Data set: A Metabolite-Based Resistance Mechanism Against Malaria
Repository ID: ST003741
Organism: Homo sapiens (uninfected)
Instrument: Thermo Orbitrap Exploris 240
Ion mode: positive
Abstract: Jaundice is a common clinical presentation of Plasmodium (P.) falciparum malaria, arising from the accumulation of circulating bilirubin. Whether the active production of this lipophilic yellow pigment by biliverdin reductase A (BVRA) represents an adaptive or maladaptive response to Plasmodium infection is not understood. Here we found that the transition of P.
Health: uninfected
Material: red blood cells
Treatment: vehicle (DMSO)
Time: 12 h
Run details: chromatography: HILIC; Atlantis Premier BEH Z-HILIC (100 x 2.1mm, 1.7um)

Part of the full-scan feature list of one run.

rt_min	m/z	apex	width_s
5.18	204.1665	5.4e4	16
5.18	257.0064	5.0e4	12
5.18	321.1110	4.9e4	10
5.19	89.0707	7.2e4	5
5.19	204.1493	5.8e4	25
5.19	420.3314	5.4e4	66
5.21	90.0911	2.2e5	18
5.21	138.1155	2.0e5	17
5.21	144.9819	1.4e5	83
5.21	794.5459	7.8e4	12
5.21	275.0532	7.6e4	16
5.21	319.1157	7.1e4	16
5.21	319.2222	6.9e4	20
5.21	754.2868	6.1e4	6
5.21	204.0912	5.8e4	16
5.21	397.1534	5.0e4	26
5.25	85.0283	1.9e5	7
5.25	194.1171	1.2e5	6
5.25	307.0435	9.4e4	9
5.27	182.9848	4.9e4	18
5.28	242.0786	6.3e4	20
5.30	79.0210	3.2e5	6
5.30	76.0392	3.1e5	27
5.30	101.0707	2.6e5	5
5.30	131.0813	2.6e5	3
5.30	110.0711	1.8e5	4
5.30	87.0915	1.8e5	4
5.30	103.0864	1.4e5	6
5.30	201.1314	1.3e5	28
5.30	81.0446	1.2e5	6
5.30	86.0792	1.1e5	3
5.30	129.0657	1.1e5	5
5.30	140.0816	6.8e4	4
5.30	86.0837	5.5e4	3
5.30	204.0457	5.0e4	13
5.30	87.0551	4.7e4	8
5.31	171.1489	2.8e5	66
5.31	111.0915	2.7e5	22
5.31	202.1436	2.5e5	16
5.31	97.0758	1.3e5	13
5.31	204.1393	7.9e4	7
5.31	205.1323	7.6e4	6
5.31	707.4898	6.5e4	12
5.31	160.0965	5.1e4	18
5.33	79.0210	2.9e5	9
5.33	184.9853	2.5e5	19
5.35	76.0391	2.5e5	6
5.36	194.1172	1.1e5	8
5.38	192.1227	4.2e5	30
5.38	173.1362	1.4e5	23
5.38	122.0710	7.5e4	8
5.38	262.0852	7.3e4	13
5.38	374.3007	5.9e4	13
5.38	159.1489	5.7e4	18
5.39	202.1546	2.1e5	4
5.41	142.0861	1.0e5	16
5.42	83.0602	2.4e5	24
5.42	176.1277	1.2e5	5
5.42	81.0445	1.0e5	6
5.42	87.0915	1.0e5	4
5.42	99.0551	5.0e4	15
5.44	330.0879	4.9e4	15
5.47	60.0443	3.1e5	9
5.47	243.2791	5.5e4	25
5.47	260.1059	4.8e4	19
5.47	700.1367	4.8e4	21
5.50	347.2172	9.1e4	8
5.50	368.2192	6.0e4	24
5.51	217.1543	5.2e4	20
5.51	192.0394	5.1e4	16
5.53	92.1100	3.4e5	10
5.55	133.0987	7.9e4	12
5.55	144.0908	6.5e4	6
5.56	132.1069	8.4e4	11
5.56	132.1080	6.5e4	7
5.58	92.1101	3.9e5	4
5.58	260.1237	9.0e4	15
5.61	145.1083	1.5e5	6
5.62	150.1120	4.6e4	18
5.64	138.1156	1.8e5	13
5.64	69.0698	1.7e5	14
5.64	133.0988	1.5e5	6
5.64	122.0710	9.6e4	24
5.64	84.0803	7.3e4	15
5.65	747.2700	3.1e5	21
5.65	130.0861	1.6e5	22
5.65	461.3578	1.3e5	22
5.65	175.0863	5.8e4	11
5.67	319.1156	1.1e5	11
5.67	325.1520	1.1e5	11
5.67	260.0527	8.1e4	10
5.67	451.2081	6.6e4	5
5.67	614.4827	5.1e4	5
5.67	279.0928	4.8e4	11
5.67	222.0888	4.6e4	15
5.68	85.0759	1.5e5	8
5.68	341.0975	5.8e4	10
5.68	272.9805	5.1e4	18
5.68	236.0222	4.9e4	9
5.68	144.1154	4.8e4	16
5.70	144.1068	2.2e5	16
5.70	144.0911	8.2e4	10
5.70	144.0887	6.0e4	13
5.70	144.1119	6.0e4	17
5.72	279.1335	3.6e5	16
5.72	83.0602	1.7e5	8
5.72	309.1781	1.3e5	11
5.72	234.0268	8.1e4	18
5.72	244.0788	5.2e4	15
5.73	759.2698	1.5e5	14
5.73	309.1182	5.1e4	26
5.75	146.1058	4.3e5	22
5.75	166.0836	4.3e5	16
5.75	145.0986	3.5e5	4
5.75	408.2058	2.6e5	9
5.75	146.1083	2.3e5	23
5.75	319.2223	1.2e5	13
5.75	196.1330	8.7e4	6
5.75	314.0567	7.6e4	12
5.75	84.0807	7.2e4	16
5.75	275.1961	6.0e4	13
5.75	570.4567	4.9e4	17
5.76	76.0392	2.5e5	4
5.78	90.0548	1.8e5	30
5.78	144.1076	1.7e5	11
5.78	144.1092	1.1e5	22
5.78	144.0923	7.2e4	7
5.78	176.1221	5.1e4	5
5.78	203.1497	4.6e4	7
5.79	145.0987	2.7e5	5
5.79	194.1172	1.8e5	8
5.79	203.1580	1.5e5	23
5.79	204.0865	6.1e4	28
5.81	329.2066	2.5e5	9
5.82	104.1068	1.3e5	44
5.82	177.1248	4.8e4	14
5.84	111.0915	3.3e5	9
5.85	178.0859	7.0e4	11
5.87	79.0210	2.0e5	14
5.88	118.0827	3.5e5	7
5.88	194.1172	2.6e5	6
5.88	184.1329	1.8e5	11
5.88	118.0810	1.7e5	6
5.88	189.0736	1.4e5	6
5.88	76.0755	5.9e4	13
5.90	185.9831	3.8e5	89
5.90	195.1224	3.0e5	10
5.90	83.0602	1.9e5	16
5.90	88.0755	1.5e5	14
5.90	159.0914	7.1e4	13
5.92	261.1805	3.6e5	11
5.92	171.1489	2.4e5	37
5.93	274.1216	1.0e5	25
5.93	164.1278	6.2e4	13
5.95	226.1434	1.1e5	12
5.96	118.0834	5.0e5	10
5.96	118.0680	9.0e4	7
5.99	184.9852	3.3e5	38
5.99	733.2542	5.2e4	19
6.02	162.1234	3.6e5	13
6.02	90.0547	1.9e5	22
6.02	118.1026	8.8e4	9
6.02	118.0515	5.9e4	13
6.04	118.0961	6.2e4	10
6.05	118.0925	9.9e4	13
6.05	118.0700	7.4e4	14
6.09	346.2330	1.9e5	13
6.09	156.0718	1.8e5	4
6.10	184.9852	3.3e5	17
6.10	257.1467	2.1e5	12
6.10	273.1207	1.5e5	9
6.12	140.0679	2.5e5	19
6.12	229.1620	4.7e4	11
6.13	119.0829	4.3e5	17
6.15	358.2331	1.8e5	10
6.16	305.2066	1.8e5	8
6.16	188.1209	9.9e4	9
6.16	190.1070	5.3e4	8
6.18	184.0900	6.8e4	13
6.18	241.1447	5.0e4	8
6.19	83.0602	1.9e5	7
6.21	177.1341	1.6e5	12
6.21	208.0997	5.7e4	6
6.22	190.1433	2.5e5	6
6.22	189.1251	9.4e4	9
6.22	224.1277	4.6e4	13
6.22	218.1383	4.6e4	13
6.24	383.1378	3.3e5	8
6.24	193.0201	2.9e5	8
6.24	241.1610	8.0e4	11
6.24	166.0859	5.1e4	6
6.24	160.0966	4.7e4	8
6.25	162.0758	6.6e4	12
6.27	130.1588	3.3e5	29
6.27	133.0315	2.7e5	11
6.27	83.0602	2.0e5	5
6.27	88.0755	2.0e5	12
6.27	79.0210	1.7e5	15
6.27	138.0483	1.0e5	10
6.27	254.1747	6.9e4	8
